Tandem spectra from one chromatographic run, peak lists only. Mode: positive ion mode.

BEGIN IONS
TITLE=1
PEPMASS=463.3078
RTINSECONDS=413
141.0645 55
186.0809 75
199.0947 111
199.1594 67
203.1367 51
206.9987 68
209.8490 51
232.1666 61
242.0158 51
244.1072 57
249.1394 49
258.8901 50
307.1876 51
312.8929 61
317.0930 50
336.9476 60
361.0945 54
377.1926 76
423.1763 49
439.1946 58
460.2763 53
461.2974 83
463.3018 999
END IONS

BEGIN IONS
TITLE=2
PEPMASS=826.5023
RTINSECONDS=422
306.2012 20
386.2451 27
395.2347 27
400.0331 20
420.8947 21
422.2597 20
448.2293 35
465.2815 23
498.8995 22
535.3373 21
564.1748 28
579.3315 35
612.3670 23
628.7170 25
642.3747 43
660.3716 20
686.2915 30
704.3755 42
707.3432 21
707.4312 105
707.4980 24
708.4416 47
708.4924 22
725.7502 22
764.5071 23
765.5054 34
808.4723 32
826.4928 999
END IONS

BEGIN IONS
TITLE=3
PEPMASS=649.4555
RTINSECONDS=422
107.9705 70
155.0886 76
222.1540 56
229.9399 60
243.0014 59
248.9635 68
289.1500 62
337.1083 59
380.2176 65
389.1333 59
405.2689 103
431.2392 57
437.0741 56
585.1096 76
645.5466 70
647.3799 57
649.4501 999
END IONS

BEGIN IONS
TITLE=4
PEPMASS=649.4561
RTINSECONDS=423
132.0807 61
138.9828 70
159.0825 71
206.1408 73
239.0867 61
279.0195 66
289.1843 63
303.1168 73
306.9370 66
308.2775 65
308.8998 60
347.1850 60
347.8231 70
374.2265 71
375.1665 60
378.8998 75
402.1662 63
407.1870 61
420.1789 89
437.2122 81
487.1276 58
515.9003 61
540.6564 75
566.1204 70
619.3609 58
628.3937 66
633.3629 61
649.4518 999
END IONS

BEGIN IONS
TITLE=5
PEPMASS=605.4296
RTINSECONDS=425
211.1021 100
226.9572 69
258.1028 84
268.9681 95
303.9409 66
331.1599 109
331.2178 82
332.2219 86
381.0211 80
399.2371 89
405.2526 80
419.1772 84
424.2003 111
503.2252 106
603.4192 53
603.5519 91
605.4213 999
END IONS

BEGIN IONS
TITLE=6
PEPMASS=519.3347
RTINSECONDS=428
135.0825 78
160.1107 102
173.0945 82
176.0239 74
225.0886 80
235.0684 76
269.1479 65
272.1636 80
277.1906 69
303.9382 76
323.0466 65
347.1437 74
385.1859 91
405.2209 85
406.0386 93
407.2076 65
410.7808 104
427.0626 74
427.8192 74
441.2535 84
476.5326 69
480.4727 84
493.2078 67
517.2725 48
517.3721 479
519.3297 999
END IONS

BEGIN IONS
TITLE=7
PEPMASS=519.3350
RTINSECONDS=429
131.1648 30
163.1139 25
166.9620 22
175.0954 23
239.1877 31
243.9363 25
255.2266 23
275.1661 29
287.1227 26
307.1526 23
309.1335 22
351.0368 32
358.2256 23
365.3730 22
369.1147 23
370.8987 22
392.6825 22
398.0925 22
408.2809 24
447.2857 23
475.0084 23
475.2122 26
503.1314 25
508.7992 27
517.0771 23
517.3116 38
517.3721 619
519.3282 999
END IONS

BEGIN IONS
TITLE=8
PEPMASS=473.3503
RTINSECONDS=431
99.0822 566
135.0431 444
142.0901 444
143.9870 733
154.0849 500
171.0762 455
177.0552 522
189.0556 477
199.1173 555
213.0790 666
238.1332 544
253.0881 466
257.1349 455
282.9997 500
301.1823 500
309.0182 488
311.1421 566
343.1465 500
355.1772 644
356.0367 544
375.1902 999
393.2548 455
413.2329 455
427.9188 577
429.2740 533
440.2338 477
453.3849 644
471.1212 455
END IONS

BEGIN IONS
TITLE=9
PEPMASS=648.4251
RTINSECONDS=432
133.1049 49
196.1736 43
208.0652 50
238.0318 43
249.1644 49
251.1035 41
258.9893 48
277.1507 49
284.0989 48
290.1559 53
297.1700 46
301.1132 52
309.9565 41
319.2229 58
393.2330 221
394.2388 88
433.2003 43
442.2446 44
447.2479 41
480.3022 46
529.2757 44
534.4257 59
551.2863 43
565.0211 48
591.8447 51
646.0470 59
646.3505 43
648.4174 999
END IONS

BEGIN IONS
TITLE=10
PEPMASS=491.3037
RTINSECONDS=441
133.9815 28
139.0696 26
140.0407 31
170.9698 31
188.1048 46
204.9167 30
216.1467 39
222.1039 35
233.0685 29
249.8125 28
250.1587 34
254.1472 30
256.0928 27
261.1853 30
265.1016 28
270.9865 28
272.1541 32
273.0381 34
288.9175 44
307.2195 34
329.8471 28
364.2220 40
381.0763 27
392.6913 28
416.9886 28
428.9738 29
488.3615 42
491.2990 999
END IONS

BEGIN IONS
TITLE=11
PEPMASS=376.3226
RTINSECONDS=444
109.0277 40
135.0500 44
135.0824 52
173.0603 50
191.0723 42
193.1274 57
208.0938 77
218.9173 51
225.0854 59
226.9543 39
234.1357 51
250.1707 43
250.9489 46
258.8867 46
271.1497 66
279.1655 50
288.9247 38
292.1455 42
320.2478 43
358.3197 44
365.1524 61
374.0716 48
374.2295 59
374.2834 43
376.3182 999
END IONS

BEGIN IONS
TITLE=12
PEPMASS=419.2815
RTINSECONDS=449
123.1092 49
127.0333 42
156.1114 43
162.0936 42
162.9970 47
171.0657 59
183.1044 42
190.0365 52
190.8550 60
191.0668 44
201.0965 42
220.9323 52
226.9496 44
286.2096 45
289.2954 50
293.1402 41
296.8423 42
307.0340 49
323.2753 41
333.1765 49
349.0298 50
374.2565 54
376.8445 43
386.2727 43
399.2490 40
403.2558 53
416.2037 40
419.2765 999
END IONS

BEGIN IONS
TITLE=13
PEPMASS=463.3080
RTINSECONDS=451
112.0514 786
150.0975 687
153.0231 999
169.0877 835
195.0627 671
214.0560 737
222.0558 622
226.0747 687
226.9523 671
235.0684 851
242.9794 622
252.0977 720
268.9907 622
290.1827 704
304.0695 819
305.1985 655
351.1745 687
359.1978 687
373.2134 687
375.2194 868
404.3432 720
418.2849 671
424.2531 655
431.2809 639
434.1200 720
460.2733 802
460.7882 835
461.2674 933
END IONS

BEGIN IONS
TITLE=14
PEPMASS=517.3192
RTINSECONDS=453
122.0734 38
161.0968 46
166.0554 38
226.9512 51
295.1098 38
301.1132 38
301.1546 39
310.9139 34
317.9795 42
320.8893 35
358.0312 36
391.9297 56
392.2528 39
406.0985 34
412.1977 35
416.2210 35
420.2619 42
422.1450 35
430.6689 42
442.0856 35
482.2934 62
483.2861 42
484.6654 37
498.9927 41
502.4577 34
508.7814 34
515.3541 48
517.3131 999
END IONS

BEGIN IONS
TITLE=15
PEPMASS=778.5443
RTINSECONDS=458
137.0280 87
177.1083 93
231.2094 91
259.9642 69
271.0911 69
281.1341 77
291.1776 71
345.0851 89
365.1972 166
366.8931 73
373.1906 67
376.3174 623
377.1387 81
377.2392 69
377.3198 210
383.2081 73
398.8440 69
425.1091 69
425.2158 999
426.1748 81
426.2234 273
427.2149 127
493.1197 69
567.1196 69
679.2918 79
758.7992 79
776.4742 53
END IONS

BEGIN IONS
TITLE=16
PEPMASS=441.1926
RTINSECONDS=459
158.9639 156
167.0649 308
168.0646 148
178.1347 187
181.0071 156
195.1047 152
198.0207 164
209.1576 199
220.9334 183
226.9527 300
253.1462 148
280.2625 148
304.2401 168
304.9660 148
315.1783 195
320.2765 164
330.0924 176
341.1658 152
344.0097 172
349.2047 172
371.1711 261
380.8892 207
390.7132 191
421.3644 195
438.2682 273
438.7780 172
439.4366 168
441.1879 999
END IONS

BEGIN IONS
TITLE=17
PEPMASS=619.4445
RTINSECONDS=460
179.1056 54
207.1246 54
210.0740 54
214.0942 72
255.1313 69
263.1248 58
264.1299 73
335.2253 57
350.1649 70
366.1916 60
367.1559 60
384.8537 58
425.2054 92
448.7905 52
449.2201 54
455.2344 70
457.9734 73
464.8437 57
475.2429 55
475.2733 75
554.8579 60
556.7817 78
597.1393 63
599.4468 63
616.3815 98
619.4392 999
END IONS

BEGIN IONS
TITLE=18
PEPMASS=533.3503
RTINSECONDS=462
158.9741 30
199.0216 31
219.1381 28
273.1473 32
279.1122 32
301.1613 31
307.0547 29
313.1602 30
318.1821 29
319.1942 30
328.1855 36
329.0153 32
352.1711 34
386.6906 31
388.2028 32
390.9999 32
393.1438 30
401.2316 29
405.2644 144
406.2614 44
425.9727 29
429.7396 41
469.3123 30
478.3149 31
531.2892 41
531.3815 324
531.7416 39
533.3444 999
END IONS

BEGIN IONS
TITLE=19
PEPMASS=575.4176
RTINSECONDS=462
169.0411 74
220.9319 104
226.9456 72
249.1014 76
258.1281 72
261.1074 82
291.1397 70
323.1534 82
326.1838 80
332.1673 70
375.1654 94
381.1374 70
434.2321 72
438.2228 78
439.1649 88
461.9217 51
512.7843 68
547.3488 72
552.2630 72
554.4495 68
561.2563 72
573.3588 143
575.4096 999
END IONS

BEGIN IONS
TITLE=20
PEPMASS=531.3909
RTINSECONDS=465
144.0851 49
226.1230 65
234.1207 45
267.0654 52
274.1172 45
280.9978 51
288.1251 45
333.1660 45
343.1613 44
387.2276 59
405.2627 42
407.1905 51
419.2020 46
424.7090 46
430.9418 46
432.3311 65
445.0453 46
447.0672 80
458.9836 46
470.3614 59
485.8758 45
488.2533 58
491.4281 52
503.3105 44
504.3603 44
514.2916 44
528.7119 60
531.3881 999
END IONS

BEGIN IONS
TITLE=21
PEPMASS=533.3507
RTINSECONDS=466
136.9862 29
194.1138 32
226.9576 66
235.1338 29
239.1483 27
251.0882 27
278.2358 29
297.2374 34
323.1686 34
333.1738 28
335.1348 28
337.1856 35
343.0033 33
346.9625 29
350.2102 30
366.9048 27
367.1412 32
399.2112 27
417.9199 29
425.2923 28
435.0776 27
441.2875 27
514.2020 32
517.3270 32
531.2364 42
531.3290 111
531.3883 721
533.3436 999
END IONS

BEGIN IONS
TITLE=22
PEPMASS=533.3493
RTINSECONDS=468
149.0586 64
153.0679 78
163.0710 71
164.9291 71
201.0856 66
211.0042 78
213.0968 64
254.1363 87
255.2271 64
260.1795 73
263.1059 71
269.1384 64
277.0618 64
311.0794 82
326.9076 69
335.2222 64
348.1609 84
372.9877 75
379.0896 69
419.2310 67
421.2139 67
469.8959 67
517.2167 93
529.8264 66
531.2704 102
531.3256 87
531.3891 458
533.3430 999
END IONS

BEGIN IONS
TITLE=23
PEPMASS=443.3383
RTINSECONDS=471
103.9771 31
121.0682 40
128.9584 41
140.8989 33
149.0946 34
158.9264 44
174.1117 41
200.9552 33
243.1066 35
263.2052 41
285.1698 37
287.0416 33
288.9232 31
289.1293 34
300.2052 46
306.8987 34
315.1815 60
316.1823 33
327.1514 35
339.1867 36
345.1693 34
356.0287 36
363.3364 32
383.9362 37
422.3081 32
428.3667 34
441.2402 53
443.3320 999
END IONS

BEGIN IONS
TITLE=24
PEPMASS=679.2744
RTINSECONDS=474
119.0859 93
176.1268 121
186.1442 105
215.1428 98
237.1055 118
271.1466 89
275.0376 114
281.0935 82
344.1944 107
369.8878 93
399.2469 246
409.1406 86
435.0750 82
443.2771 999
444.2813 378
445.2906 164
446.3099 93
451.1117 209
452.1010 139
453.1150 139
456.9518 89
479.2122 116
481.1001 137
483.2660 121
505.3172 84
505.7379 93
675.4736 93
677.4516 246
END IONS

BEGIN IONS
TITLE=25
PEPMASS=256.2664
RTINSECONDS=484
82.0414 40
102.0886 30
109.0987 44
178.9889 35
179.1107 40
184.0947 30
188.1322 48
197.1148 31
207.9997 43
224.1525 51
224.1942 35
235.1120 33
235.2677 42
237.2348 32
254.2680 34
256.2631 999
END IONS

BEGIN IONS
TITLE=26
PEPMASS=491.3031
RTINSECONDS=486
181.0986 364
199.0981 279
233.1811 271
242.2865 380
251.1231 325
282.8799 403
288.9240 527
289.1541 271
306.2065 999
307.2442 333
307.8829 349
345.1263 318
364.9025 310
393.1966 302
442.7064 441
459.7780 341
488.2927 318
488.3279 310
488.3735 194
489.3001 341
489.7980 395
491.3032 891
END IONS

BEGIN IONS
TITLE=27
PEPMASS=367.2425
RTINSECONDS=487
103.8516 42
144.1019 33
161.0945 34
172.1128 62
178.1083 42
183.0939 32
192.1526 34
199.1428 36
201.1024 37
216.0793 41
216.2461 34
259.1146 34
272.2919 37
284.8748 38
307.1600 34
322.6749 35
323.7591 34
325.2143 194
326.2143 74
327.2312 48
332.8539 39
343.2251 43
350.2630 95
365.1363 77
365.1868 50
365.2408 62
365.3660 35
367.2399 999
END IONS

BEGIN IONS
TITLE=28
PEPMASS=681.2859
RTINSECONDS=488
145.1048 91
218.9383 106
226.9518 127
243.0296 86
243.0761 86
272.1375 86
306.9996 91
325.2255 93
334.9342 88
367.2407 177
425.1109 97
443.1624 88
443.2779 999
444.2784 261
445.2792 123
446.2830 106
453.1090 214
471.3123 91
477.2501 93
480.1177 140
483.2700 142
499.2646 114
528.8690 93
562.1916 123
565.1970 140
646.3009 86
677.4822 112
678.4980 140
END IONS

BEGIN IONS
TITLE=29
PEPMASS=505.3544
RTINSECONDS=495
105.0130 78
151.0749 65
157.0880 67
193.0863 75
194.0804 65
235.0537 65
261.1433 75
280.1212 85
288.9209 77
301.1758 69
326.1126 80
332.9702 72
349.1605 70
362.8632 73
369.8843 72
388.1920 78
393.0145 73
403.1804 67
435.8729 70
437.1612 77
464.2608 85
491.4108 69
502.5877 67
503.2706 80
503.3150 72
503.3302 67
503.5363 75
505.3492 999
END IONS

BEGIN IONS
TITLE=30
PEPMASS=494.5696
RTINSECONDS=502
101.0272 57
207.1016 50
226.9510 137
235.1357 49
242.2916 61
245.1561 57
251.1885 49
258.7585 70
260.2013 57
270.3110 70
295.0686 57
300.0674 49
336.2243 63
362.9246 64
452.2029 64
489.4308 52
491.3084 60
492.5400 54
492.5930 50
494.5655 999
END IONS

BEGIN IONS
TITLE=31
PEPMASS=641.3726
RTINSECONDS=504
133.1004 67
149.0656 59
163.0479 47
182.1282 48
203.1452 51
215.0650 47
226.9516 54
256.9722 54
263.1636 60
265.9606 47
271.1597 48
303.1288 77
309.8515 50
329.2251 54
334.2021 56
371.1712 47
402.8604 54
404.3398 48
424.8935 50
438.1816 52
455.3364 50
459.1625 47
473.1365 47
501.0935 71
510.1472 60
520.3483 64
638.4185 50
641.3654 999
END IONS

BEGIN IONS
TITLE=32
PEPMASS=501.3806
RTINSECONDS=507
140.1302 82
164.1198 88
181.0770 84
188.0447 78
189.0449 80
192.0644 88
192.1002 86
225.1098 74
226.9536 148
235.1331 78
241.0912 94
243.0979 80
247.2427 82
249.1429 86
275.0709 84
277.1876 78
307.0764 90
344.2133 80
369.2033 76
381.2005 78
385.0807 98
399.2616 94
403.1526 76
422.9107 76
430.8389 98
444.1351 92
480.0632 118
501.3773 999
END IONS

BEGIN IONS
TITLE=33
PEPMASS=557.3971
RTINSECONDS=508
98.0665 58
106.0741 55
138.0573 59
177.1108 53
181.0848 51
198.0879 59
217.0896 55
220.9305 57
221.0932 52
226.9479 68
239.1294 55
286.3141 52
288.9231 92
291.1570 52
353.3528 79
356.9198 53
362.9280 51
397.1760 56
475.0954 56
476.5759 55
496.5107 57
512.3434 51
525.3566 149
539.4113 59
555.2050 61
555.2709 69
555.3356 59
557.3947 999
END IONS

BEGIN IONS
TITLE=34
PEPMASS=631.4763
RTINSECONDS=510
156.1113 80
158.9633 211
169.0437 82
211.9878 83
214.0939 70
279.1321 91
313.2723 145
314.2812 95
326.2952 72
327.2286 999
328.2313 317
329.2371 78
345.2406 298
345.2841 76
351.2119 76
369.2598 70
373.1862 85
401.2635 85
405.8656 107
406.2586 70
462.7814 70
467.3741 107
473.2961 78
478.2234 72
482.7564 80
492.8747 80
611.4073 76
631.4687 159
END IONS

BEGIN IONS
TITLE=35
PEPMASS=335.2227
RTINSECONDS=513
99.0782 83
111.0046 59
128.1122 73
138.0361 73
139.0387 59
158.9651 68
204.0566 56
217.0835 85
223.9491 56
224.1368 74
234.1173 61
235.1264 55
260.1306 77
261.1878 59
261.2650 56
273.1228 64
274.1335 56
275.1997 64
283.2573 73
290.2608 73
291.2076 56
297.2641 59
299.1819 64
311.1979 61
312.6954 79
332.7007 67
333.2423 999
335.2195 779
END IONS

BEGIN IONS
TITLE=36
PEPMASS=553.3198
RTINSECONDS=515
128.1414 591
137.0579 520
166.0961 675
208.0906 647
216.0640 562
226.9582 535
226.9792 999
245.1214 591
262.1340 520
291.0885 506
378.1471 535
441.1980 661
481.8118 535
483.2239 520
485.7780 562
492.8354 562
512.5089 520
517.3776 633
541.3579 492
551.2792 422
551.3740 464
551.4650 549
END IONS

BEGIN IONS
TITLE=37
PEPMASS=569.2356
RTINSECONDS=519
219.1352 43
225.1241 44
226.9524 66
263.1730 46
281.1342 43
285.1934 46
288.9250 80
292.9049 45
297.1680 43
300.9161 47
315.1385 42
321.1731 47
340.0928 51
351.2045 48
362.9312 93
369.1718 61
371.0557 42
371.1477 42
385.9474 45
430.9176 85
438.3145 43
495.1140 43
529.2936 45
566.8745 43
567.3280 69
567.3800 44
567.6732 74
569.2287 999
END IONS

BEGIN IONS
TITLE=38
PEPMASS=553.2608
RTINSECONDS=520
105.0762 18
122.0617 19
133.0614 21
137.0652 23
194.0997 20
215.0185 26
239.1418 23
257.2468 19
258.0646 22
283.1372 20
294.9049 23
298.3499 19
327.2024 24
362.0105 21
366.6757 25
367.3048 24
377.7070 22
397.0135 23
419.1802 30
421.2009 22
425.9611 23
456.2587 19
485.0909 19
498.9086 19
522.3945 23
550.3759 19
551.3783 33
553.2572 999
END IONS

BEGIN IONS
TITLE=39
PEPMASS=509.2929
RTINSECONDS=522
137.0558 67
192.1110 71
194.9324 76
197.1198 99
240.0567 89
259.0951 75
276.0948 62
280.2375 66
284.2869 66
288.9300 73
294.2079 62
298.3463 76
306.1978 53
311.0719 73
324.1313 62
365.4265 66
374.9192 66
397.0490 83
397.1838 75
398.1761 101
467.9212 66
474.2975 98
474.7744 66
490.5503 62
509.2874 999
END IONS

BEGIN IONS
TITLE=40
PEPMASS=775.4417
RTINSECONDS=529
156.1365 20
399.2110 999
400.2131 257
401.2086 108
402.2082 35
775.4384 21
END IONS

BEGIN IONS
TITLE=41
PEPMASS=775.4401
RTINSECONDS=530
399.2114 999
400.2142 271
401.2079 135
402.2090 39
END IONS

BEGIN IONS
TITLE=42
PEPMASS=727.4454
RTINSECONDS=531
133.0636 25
138.0596 25
150.0587 38
157.1376 27
168.0671 26
217.0396 25
285.0759 25
288.9468 25
291.1908 26
300.1469 26
330.7543 37
331.4061 25
351.1972 44
352.2240 32
366.1343 30
399.2100 999
400.2133 308
401.2065 152
403.2126 33
405.1684 25
425.3242 34
427.2473 27
453.1007 25
557.3662 28
579.3127 29
605.4014 26
617.9733 25
690.6569 32
END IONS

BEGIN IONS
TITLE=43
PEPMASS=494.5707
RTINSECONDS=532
186.1468 14
211.0472 12
226.9480 22
249.1299 11
251.1571 12
258.1635 11
287.1531 11
288.9172 43
288.9507 12
307.1840 12
311.0858 11
323.9771 12
337.2251 12
351.6711 14
360.6859 11
395.9471 12
399.2104 18
415.1974 14
415.2501 12
424.8914 17
430.9208 12
438.7399 12
447.2983 13
452.2157 13
491.3170 18
492.2620 12
492.5448 14
494.5660 999
END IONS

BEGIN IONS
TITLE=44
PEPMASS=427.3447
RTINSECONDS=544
158.9615 76
213.0555 68
226.9480 68
256.0123 85
264.1651 134
290.0674 61
313.2140 57
357.1299 73
373.1826 61
425.4510 69
427.3391 999
END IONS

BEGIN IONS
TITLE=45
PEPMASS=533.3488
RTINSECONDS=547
119.0857 205
156.0373 82
174.9934 78
184.0705 107
215.0482 80
221.1801 86
239.1670 88
252.8736 84
264.1727 84
286.0994 78
288.9274 86
289.1035 80
292.1538 78
303.1103 82
355.2308 78
373.2343 86
378.1761 82
430.9172 78
461.2900 256
462.2964 212
473.3100 115
475.3030 159
508.7516 80
516.2944 109
530.5262 287
531.3752 186
531.5306 136
533.3447 999
END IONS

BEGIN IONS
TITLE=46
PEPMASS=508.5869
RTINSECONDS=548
135.0849 76
179.0658 86
225.1903 86
240.2574 74
279.1061 72
288.9221 74
289.1604 103
295.1751 85
306.9019 85
309.3335 92
319.2517 76
335.1527 77
355.2188 74
359.1949 83
371.1693 74
373.2638 74
381.3830 76
403.0085 76
437.1907 88
439.2075 77
464.2993 76
474.2936 88
483.9344 79
491.3225 77
494.3934 72
505.3403 85
506.3665 121
508.5813 999
END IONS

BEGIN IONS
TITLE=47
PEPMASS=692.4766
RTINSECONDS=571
158.9617 27
200.1634 15
223.1280 16
226.9517 29
233.7370 14
235.0961 15
245.1905 14
302.7040 16
317.1744 14
332.2982 15
340.0363 14
357.2432 25
359.1819 22
388.1758 14
439.1095 116
440.1073 33
441.1072 43
479.0965 19
493.2872 17
514.8511 16
539.8828 16
545.3118 16
577.3266 14
609.7434 14
687.4389 14
689.4385 27
690.3120 14
692.4706 999
END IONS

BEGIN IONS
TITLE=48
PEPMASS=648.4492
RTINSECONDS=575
99.0820 49
158.9628 45
163.0576 46
172.1160 42
193.0800 38
226.9521 123
230.1325 53
251.1628 40
264.7700 40
285.0854 42
287.0783 55
346.8905 44
348.2523 43
357.1558 40
364.2432 40
366.2440 41
370.1969 49
378.9028 45
402.2802 39
409.2361 51
430.9135 66
435.2025 45
443.8649 39
445.0230 42
528.2676 39
644.4075 39
646.4085 63
648.4408 999
END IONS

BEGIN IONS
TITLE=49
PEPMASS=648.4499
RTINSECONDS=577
169.0903 36
171.1697 31
173.1125 30
174.9321 34
195.0544 31
201.1697 32
226.9534 104
240.9515 29
253.1606 30
298.2772 30
305.1707 31
315.2381 29
332.8568 39
333.1364 31
347.1802 29
379.9160 51
380.9781 30
382.9697 31
442.8792 47
502.7695 35
515.9033 33
533.3445 49
534.9636 32
578.2589 30
585.3688 34
630.4441 31
645.3434 39
648.4424 999
END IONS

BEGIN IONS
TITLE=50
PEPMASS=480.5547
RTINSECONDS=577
82.9631 53
111.0424 56
170.0856 55
185.8861 58
197.1308 62
240.2661 55
256.2672 70
256.2986 46
270.3162 61
288.9533 65
345.2064 55
350.2316 68
366.9724 58
441.3113 55
463.4881 53
463.8138 59
477.3533 55
480.5488 999
END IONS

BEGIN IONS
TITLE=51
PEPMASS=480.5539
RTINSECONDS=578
111.0467 37
123.0496 30
133.0889 28
144.9272 29
169.0491 30
172.1217 31
220.1519 46
221.1523 30
235.1389 32
237.0594 29
240.0875 36
263.2023 30
265.1011 51
278.1855 32
293.1733 33
298.0851 30
306.8911 29
309.1966 29
333.2821 43
346.2467 33
383.2194 39
410.2967 29
421.3194 28
439.1256 33
445.7844 30
477.3543 41
478.3248 63
480.5498 999
END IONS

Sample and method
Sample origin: Cyanobacteria
MS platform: maXis
Preparation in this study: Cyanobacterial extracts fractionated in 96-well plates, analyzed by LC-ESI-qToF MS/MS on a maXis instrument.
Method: LC-ESI-qToF MS/MS, maXis
Data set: Cyanobacteria
MassIVE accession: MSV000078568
